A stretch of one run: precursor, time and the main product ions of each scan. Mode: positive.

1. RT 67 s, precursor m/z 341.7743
# LOW [below 8%]
206.8786 / 318.8997 / 300.8898 / 162.8703 / 210.8583 / 341.7747 / 244.8185
# MID [8-33%]
228.8683 / 178.8826 / 200.8730 / 144.8595 / 224.8727 / 208.8754 / 259.8868 / 142.8616
# HIGH [above 33% of base peak]
242.8838 / 214.8889 / 180.8808

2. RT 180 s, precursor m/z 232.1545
# LOW [below 8%]
209.9822 / 105.9544 / 208.9555 / 214.9873 / 121.9584 / 217.2386
# MID [8-33%]
128.8647 / 121.9667 / 123.9648 / 173.9612 / 187.9020 / 149.9610 / 150.9684 / 103.9557
# HIGH [above 33% of base peak]
191.9717 / 190.9877 / 132.9585

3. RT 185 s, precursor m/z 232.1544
# LOW [below 8%]
103.9561 / 208.8762 / 105.9545 / 209.9825 / 213.9235
# MID [8-33%]
128.8647 / 121.9663 / 123.9646 / 173.9612 / 149.9612 / 150.9689 / 187.9020
# HIGH [above 33% of base peak]
191.9718 / 190.9876 / 132.9583

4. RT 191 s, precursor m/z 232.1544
# LOW [below 8%]
208.8751 / 209.9825 / 169.8911 / 103.9560 / 208.9565 / 197.0802 / 79.9417
# MID [8-33%]
128.8649 / 123.9645 / 173.9609 / 149.9611 / 150.9685 / 187.9017 / 105.9540
# HIGH [above 33% of base peak]
191.9717 / 190.9876 / 132.9583 / 121.9664

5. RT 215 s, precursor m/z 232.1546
# LOW [below 8%]
169.8911 / 209.9832 / 90.9485 / 75.0067
# MID [8-33%]
128.8649 / 121.9665 / 123.9647 / 173.9610 / 150.9687 / 149.9611 / 103.9559 / 187.9004
# HIGH [above 33% of base peak]
191.9717 / 190.9877 / 132.9581

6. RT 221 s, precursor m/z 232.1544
# LOW [below 8%]
209.9817 / 232.1534 / 121.8350
# MID [8-33%]
128.8650 / 173.9613 / 149.9609 / 121.9665 / 123.9640 / 150.9685 / 208.9554 / 105.9538 / 208.8757
# HIGH [above 33% of base peak]
191.9718 / 190.9877 / 132.9584

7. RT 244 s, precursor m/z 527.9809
# LOW [below 8%]
245.9071 / 236.0505 / 305.9803 / 437.9895 / 172.1129 / 343.9595 / 301.9855 / 238.0470
# MID [8-33%]
363.9851 / 347.9908 / 282.0564 / 336.9742 / 284.0526 / 345.9756 / 238.0678 / 240.0634
# HIGH [above 33% of base peak]
391.9807 / 409.9912

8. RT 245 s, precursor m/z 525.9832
# LOW [below 8%]
299.9872 / 243.9081 / 341.9618 / 303.9827 / 174.1281 / 364.0040 / 222.0337 / 359.9733 / 254.0599
# MID [8-33%]
361.9872 / 282.0551 / 345.9927 / 236.0495 / 238.0651 / 343.9769 / 334.9767
# HIGH [above 33% of base peak]
389.9823 / 407.9930

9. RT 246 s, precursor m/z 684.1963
# LOW [below 8%]
285.0777 / 268.1545 / 227.0140
# MID [8-33%]
256.0396 / 328.0606 / 330.0763 / 229.0289 / 243.0317 / 268.0398 / 184.0188 / 284.0703 / 163.9773 / 241.0284
# HIGH [above 33% of base peak]
374.0664 / 270.0553 / 329.0686 / 312.1440 / 266.1387

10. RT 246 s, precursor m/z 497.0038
# LOW [below 8%]
364.0033 / 243.9108 / 267.9097 / 222.0343 / 341.9612 / 302.0018 / 299.9881 / 246.9605 / 126.8672
# MID [8-33%]
361.9870 / 282.0553 / 238.0656 / 236.0493 / 345.9935 / 343.9776 / 334.9760
# HIGH [above 33% of base peak]
389.9821 / 407.9933

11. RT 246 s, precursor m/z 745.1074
# LOW [below 8%]
238.0654 / 236.0507 / 187.9759 / 701.1191 / 308.9612 / 312.1452 / 307.2511 / 174.1262
# MID [8-33%]
389.9820 / 374.0662 / 282.0551 / 266.1386 / 267.9096 / 280.0390 / 361.9882 / 343.9779
# HIGH [above 33% of base peak]
435.9872 / 328.0619

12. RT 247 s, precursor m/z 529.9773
# LOW [below 8%]
338.9734 / 247.9057 / 256.0583 / 303.9839 / 307.9780 / 224.0323 / 310.8748 / 439.9888 / 257.0428
# MID [8-33%]
284.0533 / 365.9843 / 349.9886 / 240.0631 / 238.0473 / 391.9809 / 347.9744
# HIGH [above 33% of base peak]
393.9796 / 411.9898

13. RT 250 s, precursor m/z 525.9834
# LOW [below 8%]
299.9863 / 243.9091 / 254.0598 / 302.0027 / 174.1277 / 303.9825 / 267.9093 / 224.0496 / 280.0394
# MID [8-33%]
361.9869 / 282.0551 / 345.9921 / 236.0494 / 238.0648 / 343.9765 / 334.9765
# HIGH [above 33% of base peak]
389.9824 / 407.9929

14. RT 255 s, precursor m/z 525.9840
# LOW [below 8%]
341.7752 / 243.9094 / 299.9876 / 303.9838 / 180.8804 / 234.0338 / 341.9608 / 435.9881 / 255.0441
# MID [8-33%]
282.0553 / 361.9874 / 345.9934 / 238.0651 / 236.0503 / 343.9784 / 334.9792
# HIGH [above 33% of base peak]
389.9827 / 407.9934

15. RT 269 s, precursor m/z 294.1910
# MID [8-33%]
99.9649 / 97.9669 / 270.8744 / 162.8705 / 169.8913 / 105.9543 / 103.9560
# HIGH [above 33% of base peak]
180.8808 / 128.8649 / 231.8916 / 208.8755 / 81.9544 / 79.9563 / 121.9665 / 123.9646 / 144.8597 / 187.9019 / 203.8970

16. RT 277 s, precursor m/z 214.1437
# LOW [below 8%]
131.9505 / 190.9879 / 131.9745 / 108.9587
# MID [8-33%]
90.9483 / 167.9716 / 113.9641
# HIGH [above 33% of base peak]
149.9611 / 172.9771

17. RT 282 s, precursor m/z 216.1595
# LOW [below 8%]
90.9484 / 150.9688 / 175.0298 / 141.0539 / 80.8733
# MID [8-33%]
174.9727 / 172.9772 / 113.9640 / 132.9586 / 192.9733 / 133.9604 / 191.9721 / 149.9612 / 90.9772
# HIGH [above 33% of base peak]
115.9597 / 133.9701

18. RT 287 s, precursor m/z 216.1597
# LOW [below 8%]
149.9610 / 192.9728 / 193.0399 / 150.9690 / 90.9483 / 175.0299 / 121.1016 / 151.9717
# MID [8-33%]
174.9730 / 172.9769 / 113.9639 / 132.9582 / 133.9600 / 123.0808 / 90.9774
# HIGH [above 33% of base peak]
115.9597 / 133.9702

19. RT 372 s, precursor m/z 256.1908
# LOW [below 8%]
121.9662 / 149.9606 / 105.9542 / 231.8917 / 256.1902 / 188.9060 / 122.9696 / 130.8630
# MID [8-33%]
150.9689 / 173.9613 / 123.9647 / 128.8646 / 232.8946 / 214.9879 / 209.9820 / 187.9017
# HIGH [above 33% of base peak]
191.9717 / 132.9585

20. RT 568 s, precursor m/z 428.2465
# LOW [below 8%]
175.9766 / 261.0914 / 310.9458 / 310.9746 / 131.9867 / 345.1847 / 176.9971 / 191.0126
# MID [8-33%]
162.9688 / 103.9560 / 287.1797 / 233.0591 / 205.0285 / 219.0449 / 162.9814 / 247.0760
# HIGH [above 33% of base peak]
121.9664 / 144.9822

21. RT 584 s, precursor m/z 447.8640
# LOW [below 8%]
107.9669
# MID [8-33%]
226.9516
# HIGH [above 33% of base peak]
90.9772 / 158.9642

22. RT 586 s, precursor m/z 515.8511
# HIGH [above 33% of base peak]
90.9772 / 226.9516 / 158.9642

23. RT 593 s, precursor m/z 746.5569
# MID [8-33%]
144.8596 / 352.7296 / 350.7305 / 142.8610 / 341.7729 / 270.8096 / 329.7934 / 333.7889 / 288.8102 / 349.8035 / 339.7771 / 162.8707
# HIGH [above 33% of base peak]
260.8134 / 180.8810 / 331.7900 / 178.8824 / 258.8158 / 262.8112

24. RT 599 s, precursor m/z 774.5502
# MID [8-33%]
258.8150 / 350.7272 / 341.7747 / 144.8597 / 352.7293 / 142.8616 / 262.8109 / 270.8092 / 343.7736 / 349.8011 / 162.8707 / 182.8796 / 329.7924 / 208.8763
# HIGH [above 33% of base peak]
260.8129 / 180.8808 / 331.7899 / 178.8823

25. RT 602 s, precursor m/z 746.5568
# MID [8-33%]
144.8599 / 350.7311 / 341.7751 / 262.8118 / 352.7301 / 142.8619 / 333.7881 / 270.8088 / 288.8085 / 329.7914 / 349.8010 / 269.7905 / 162.8704
# HIGH [above 33% of base peak]
260.8132 / 180.8808 / 178.8832 / 331.7901 / 258.8143

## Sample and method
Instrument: Q Exactive
Material: domoic acid standard
Run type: standard
Project: 01212021 Chelomics-versus-native-metabolomics benchmarking data
